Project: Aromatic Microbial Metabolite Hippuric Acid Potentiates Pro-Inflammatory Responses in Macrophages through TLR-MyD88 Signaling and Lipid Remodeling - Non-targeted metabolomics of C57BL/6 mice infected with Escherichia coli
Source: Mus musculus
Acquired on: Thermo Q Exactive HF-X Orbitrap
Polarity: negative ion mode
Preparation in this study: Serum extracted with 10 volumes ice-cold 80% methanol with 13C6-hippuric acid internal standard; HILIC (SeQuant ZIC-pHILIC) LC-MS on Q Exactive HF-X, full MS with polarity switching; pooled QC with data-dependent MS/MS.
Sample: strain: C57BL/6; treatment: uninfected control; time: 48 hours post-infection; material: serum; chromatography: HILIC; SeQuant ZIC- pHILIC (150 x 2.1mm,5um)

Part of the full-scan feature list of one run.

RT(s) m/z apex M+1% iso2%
615 96.969 9.7e5 - -
615 133.002 9.3e5 - -
615 133.018 6.9e5 17 -
615 240.995 5.4e5 - -
616 89.024 3.2e6 - -
616 578.978 1.6e6 15 44
616 239.997 1.4e6 - -
616 423.979 6.5e5 - -
616 133.027 5.1e5 - -
616 523.058 4.7e5 - -
616 316.954 3.9e5 - -
616 484.993 3.8e5 - -
616 425.975 3.2e5 - -
617 133.003 3.9e5 - -
617 114.995 2.5e5 - -
617 185.999 2.5e5 - -
619 135.030 1.9e6 - -
619 274.141 1.1e6 11 -
619 368.059 5.8e5 15 -
620 151.040 4.6e5 - -
620 236.988 3.1e5 - -
621 207.015 1.3e6 - -
621 328.974 5.3e5 - -
621 71.014 3.9e5 - -
622 439.019 5.0e5 16 -
623 138.020 2.8e6 - -
623 174.947 2.3e6 - -
623 259.023 1.3e6 6 -
623 289.033 6.6e5 10 -
624 219.176 3.2e6 - -
624 93.035 3.1e6 - -
624 91.022 2.1e6 - -
624 351.057 7.4e5 12 -
624 357.000 2.4e5 - -
626 78.959 4.9e6 - -
626 152.986 1.1e6 - -
626 182.997 4.4e5 - -
626 394.847 3.1e5 12 -
628 84.009 3.9e6 - -
628 254.914 3.6e6 - -
630 174.947 3.5e6 - -
630 194.906 2.7e6 - -
631 116.929 1.8e6 - -
631 157.123 1.3e6 - -
631 156.946 1.1e6 - -
631 289.116 4.1e5 14 -
632 78.959 4.0e6 - -
632 314.880 1.6e6 - -
632 76.970 5.3e5 - -
632 374.847 3.5e5 15 15
632 403.147 3.2e5 16 -
633 84.009 3.6e6 - -
633 89.024 1.1e6 - -
633 258.992 7.4e5 10 -
633 296.870 3.3e5 - -
633 332.891 2.4e5 - -
634 170.997 5.4e5 - -
636 174.947 4.5e6 - -
636 196.895 3.2e6 - -
636 219.176 3.0e6 - -
636 138.020 2.7e6 - -
636 252.925 2.0e6 - -
636 234.914 1.5e6 - -
636 330.902 6.7e5 15 -
636 118.952 2.7e5 - -
637 312.891 8.7e5 - -
637 348.912 3.2e5 - -
638 87.045 8.3e5 - -
639 78.959 3.5e6 - -
639 91.022 2.1e6 - -
639 188.020 3.3e5 - -
640 143.916 5.4e5 - -
641 116.929 3.5e6 - -
642 352.850 3.2e5 23 -
644 259.023 4.5e6 6 1
644 209.030 1.8e6 6 -
644 274.873 1.4e6 - -
644 87.045 8.0e5 - -
644 357.000 5.4e5 - -
644 558.065 4.3e5 17 -
644 337.000 4.2e5 - -
644 275.089 3.8e5 - -
644 416.967 2.7e5 - -
645 84.009 3.5e6 - -
645 174.947 3.5e6 - -
645 219.176 3.0e6 - -
645 138.020 2.6e6 - -
645 143.108 1.6e6 - -
645 192.911 3.5e5 - -
646 116.929 4.2e6 - -
646 191.020 1.3e6 - -
646 96.960 1.2e6 - -
646 165.041 1.1e6 - -
647 365.019 3.1e5 15 -
647 350.861 2.4e5 - -
648 116.929 4.3e6 - -
648 262.963 2.7e5 - -
649 156.946 1.6e6 - -
649 272.884 1.2e6 - -
649 165.041 1.2e6 - -
649 313.004 9.0e5 - -
649 172.958 9.0e5 - -
649 216.981 5.5e5 7 -
649 117.929 5.1e5 7 -
649 390.982 4.3e5 - -
649 100.986 3.5e5 - -
650 219.176 3.0e6 - -
650 168.981 1.7e6 - -
650 184.986 1.4e6 - -
650 195.906 1.1e6 9 -
650 89.024 1.1e6 3 -
650 205.035 7.5e5 - -
650 303.084 5.2e5 13 -
652 84.009 3.5e6 - -
654 91.022 2.3e6 - -
654 191.020 2.1e6 - -
654 143.108 1.7e6 - -
654 190.036 4.3e5 - -
655 184.986 2.4e6 5 -
655 146.046 8.5e5 - -
655 226.942 4.4e5 - -
656 205.035 1.9e6 6 -
657 611.146 2.7e6 23 7
657 667.066 2.4e6 22 47
657 305.069 8.4e5 24 -
657 289.068 6.3e5 10 -
657 333.029 6.0e5 26 -
657 334.027 2.7e5 21 -
658 196.895 9.9e5 - -
658 318.094 2.4e5 - -
660 234.924 3.5e6 - -
660 252.934 1.2e6 - -
660 314.890 1.1e6 - -
660 274.141 8.2e5 12 -
660 330.912 4.1e5 13 -
660 294.916 3.9e5 - -
660 312.901 3.9e5 - -
660 302.147 3.8e5 15 -
660 294.890 3.2e5 - -
661 93.035 3.2e6 - -
661 86.975 1.9e6 - -
661 196.939 1.3e6 - -
661 272.934 9.6e5 - -
662 78.959 3.4e6 - -
662 392.877 1.9e6 - -
662 85.030 1.4e6 - -
662 372.903 9.2e5 - -
662 360.950 7.1e5 - -
662 282.953 2.4e5 - -
663 274.882 4.5e6 - -
663 214.937 3.6e6 - -
663 138.020 3.0e6 - -
663 91.022 2.2e6 - -
663 115.076 1.4e6 - -
663 101.061 1.3e6 7 -
663 111.009 1.1e6 - -
663 89.024 1.0e6 - -
663 374.867 9.3e5 - -
663 548.867 8.4e5 - -
663 358.907 7.6e5 - -
663 550.831 7.4e5 - -
663 448.898 4.6e5 - -
663 275.882 4.5e5 - -
664 96.970 4.4e6 - -
664 726.796 2.1e6 11 7
664 548.855 8.1e5 9 -
664 166.994 6.1e5 - -
664 248.887 5.4e5 - -
664 534.871 3.5e5 - -
664 724.819 3.2e5 - -
664 87.731 3.0e5 - -
664 407.838 2.9e5 - -
665 111.009 2.5e6 - -
665 372.890 1.1e6 16 16
665 702.850 8.3e5 - -
665 75.009 6.3e5 - -
665 878.815 3.9e5 - -
665 449.025 3.3e5 - -
665 246.992 2.8e5 - -
666 78.959 4.6e6 - -
666 214.937 4.3e6 14 12
666 84.009 4.2e6 3 -
666 88.988 3.3e6 - -
667 85.030 4.7e6 4 -
667 196.923 2.9e6 - -
667 138.971 2.9e6 - -
667 94.990 2.7e6 - -
667 249.885 6.4e5 - -
667 106.965 5.0e5 - -
667 74.994 2.7e5 - -
669 264.943 1.5e6 - -
669 156.942 3.7e5 - -
669 403.832 3.2e5 - -
671 87.009 8.6e5 - -
671 194.921 2.9e5 - -
671 151.040 2.5e5 - -
671 394.837 2.4e5 - -
671 198.919 2.3e5 - -
672 194.931 1.8e6 20 -
672 191.015 1.6e6 - -
672 166.975 7.8e5 - -
672 194.922 6.3e5 - -
672 79.957 6.2e5 - -
672 191.012 4.6e5 - -
672 294.906 3.5e5 - -
672 156.943 3.5e5 - -
672 175.952 2.7e5 - -
672 174.944 2.6e5 - -
672 194.949 2.5e5 - -
673 97.959 1.7e6 - -
673 132.969 7.0e5 - -
673 191.041 5.4e5 - -
673 107.926 3.3e5 - -
673 132.470 2.7e5 - -
673 388.953 2.6e5 - -
673 68.232 2.4e5 - -
674 195.927 1.6e6 - -
674 131.971 1.2e6 - -
674 147.030 8.7e5 - -
674 90.934 7.8e5 - -
674 106.928 7.0e5 - -
674 346.902 6.9e5 - -
674 426.811 6.7e5 - -
674 424.899 5.1e5 - -
674 294.894 4.9e5 - -
674 216.909 4.6e5 - -
674 236.935 4.5e5 - -
674 520.871 4.2e5 - -
674 196.885 4.1e5 - -
674 624.853 4.0e5 - -
674 348.815 3.9e5 - -
674 392.861 3.4e5 - -
674 428.807 3.4e5 - -
674 118.942 3.4e5 - -
674 442.874 3.2e5 - -
674 330.839 3.1e5 - -
674 91.921 3.1e5 - -
674 345.905 2.9e5 - -
674 146.960 2.6e5 - -
674 92.929 2.6e5 - -
674 126.989 2.5e5 - -
674 310.957 2.5e5 - -
675 246.940 4.3e6 8 34
675 448.889 2.2e6 - -
675 176.917 1.6e6 - -
675 344.907 1.6e6 - -
675 87.009 1.5e6 - -
675 212.989 1.3e6 16 17
675 95.006 1.2e6 - -
675 234.940 1.1e6 - -
675 231.000 8.8e5 - -
675 79.957 6.4e5 - -
675 370.892 5.8e5 - -
675 160.939 5.4e5 - -
675 328.844 5.0e5 - -
675 217.016 4.3e5 - -
675 504.808 3.5e5 - -
675 240.896 3.4e5 - -
675 470.858 3.2e5 - -
675 108.924 3.2e5 - -
675 204.945 3.0e5 - -
675 250.933 2.9e5 - -
675 602.776 2.9e5 - -
675 522.866 2.5e5 - -
675 136.940 2.5e5 - -
675 132.944 2.3e5 - -
676 422.904 1.3e6 - -
676 194.923 6.6e5 - -
676 89.926 6.0e5 - -
678 202.950 6.5e5 - -
678 406.841 5.7e5 - -
678 95.980 5.5e5 - -
678 294.994 5.0e5 - -
678 191.035 3.7e5 - -
678 408.836 2.6e5 - -
678 447.859 2.5e5 - -
678 190.253 2.5e5 - -
678 154.999 2.3e5 - -
679 94.990 2.4e6 - -
679 247.937 3.1e5 - -
680 73.029 6.0e5 - -
681 174.961 1.3e6 - -
681 366.984 7.6e5 - -
683 84.009 4.3e6 - -
683 93.035 3.3e6 - -
683 143.108 1.9e6 - -
683 174.952 1.4e6 - -
684 219.176 4.1e6 - -
684 96.970 2.7e6 - -
684 190.999 2.3e5 - -
687 156.950 2.8e5 - -
688 91.022 2.2e6 - -
688 174.960 1.1e6 - -
689 176.961 1.9e6 - -
689 175.025 1.2e6 - -
691 174.953 1.2e6 - -
691 154.966 1.0e6 - -
691 174.938 4.5e5 - -
691 174.965 2.4e5 - -
692 78.959 2.9e6 - -
692 174.962 8.8e5 - -
692 205.035 2.9e5 - -
693 261.008 5.3e5 14 -
693 156.950 2.7e5 - -
693 436.972 2.7e5 - -
694 219.176 4.0e6 - -
694 96.970 2.6e6 - -
694 878.815 3.2e5 - -
695 87.009 4.5e5 - -
695 174.975 3.6e5 - -
695 305.876 2.4e5 20 -
697 612.759 3.2e5 27 31
698 93.035 3.3e6 - -
698 91.022 2.1e6 - -
698 726.796 2.1e6 - -
698 174.939 4.0e5 - -
698 272.934 3.1e5 - -
698 902.760 2.8e5 - -
699 219.176 4.2e6 - -
699 138.020 2.8e6 - -
699 157.123 1.6e6 - -
700 156.951 2.6e5 - -
701 143.108 1.9e6 - -
701 550.831 8.4e5 - -
701 98.967 4.2e5 - -
701 174.944 2.8e5 - -
702 117.019 7.8e5 - -
702 200.953 5.7e5 - -
703 111.009 3.1e6 - -
703 173.009 2.5e6 7 -
703 121.029 1.4e6 - -
703 231.992 5.0e5 - -
704 386.034 1.4e6 11 8
704 154.999 4.8e5 - -
704 174.937 3.1e5 - -
707 219.176 4.1e6 - -
707 214.937 2.4e6 - -
707 157.123 1.6e6 - -
707 174.953 9.4e5 - -
707 344.320 8.0e5 - -
707 326.846 6.3e5 - -
707 528.890 2.4e5 - -
707 343.821 2.4e5 - -
709 192.023 3.7e6 - -
709 80.965 2.4e5 - -
710 246.992 1.0e6 9 -
712 116.928 1.3e6 - -
714 86.975 4.5e6 - -
714 138.020 2.5e6 - -
714 196.939 1.2e6 - -
715 91.022 1.9e6 - -
715 159.894 4.1e5 - -
715 160.893 4.0e5 - -
716 174.952 1.2e6 - -
716 478.801 3.1e5 - -
717 162.894 5.3e5 - -
717 156.895 3.1e5 - -
717 174.977 2.5e5 - -
717 161.894 2.4e5 - -
718 78.959 2.6e6 - -
719 157.123 1.6e6 - -
720 219.176 4.1e6 - -
721 93.035 3.3e6 - -
723 170.997 3.6e5 - -
724 214.937 2.0e6 - -
724 89.024 1.0e6 - -
724 527.889 2.8e5 - -
725 91.022 1.9e6 - -
725 94.990 1.2e6 - -
725 358.907 8.1e5 - -
725 351.924 7.1e5 - -
725 534.871 3.4e5 - -
725 87.731 2.9e5 - -
727 116.929 1.3e6 - -
729 156.943 4.1e5 - -
730 84.009 4.4e6 - -
732 116.929 1.5e6 - -
732 352.925 7.1e5 - -
733 327.840 3.6e5 - -
734 94.990 1.0e6 - -
735 138.020 2.6e6 - -
735 96.970 2.0e6 - -
735 196.939 1.4e6 - -
738 116.929 2.1e6 - -
738 275.882 1.7e6 16 -
739 78.959 2.1e6 - -
741 174.953 9.0e5 - -
742 194.906 1.4e6 - -
742 374.867 9.1e5 5 -
743 178.884 2.7e5 - -
744 219.176 3.9e6 - -
744 89.024 9.1e5 - -
745 101.061 1.2e6 - -
746 94.990 9.0e5 - -
747 86.975 3.4e6 - -
749 174.953 8.5e5 - -
751 94.990 1.0e6 - -
752 138.020 2.6e6 - -
752 116.929 2.0e6 - -
752 196.939 1.4e6 - -
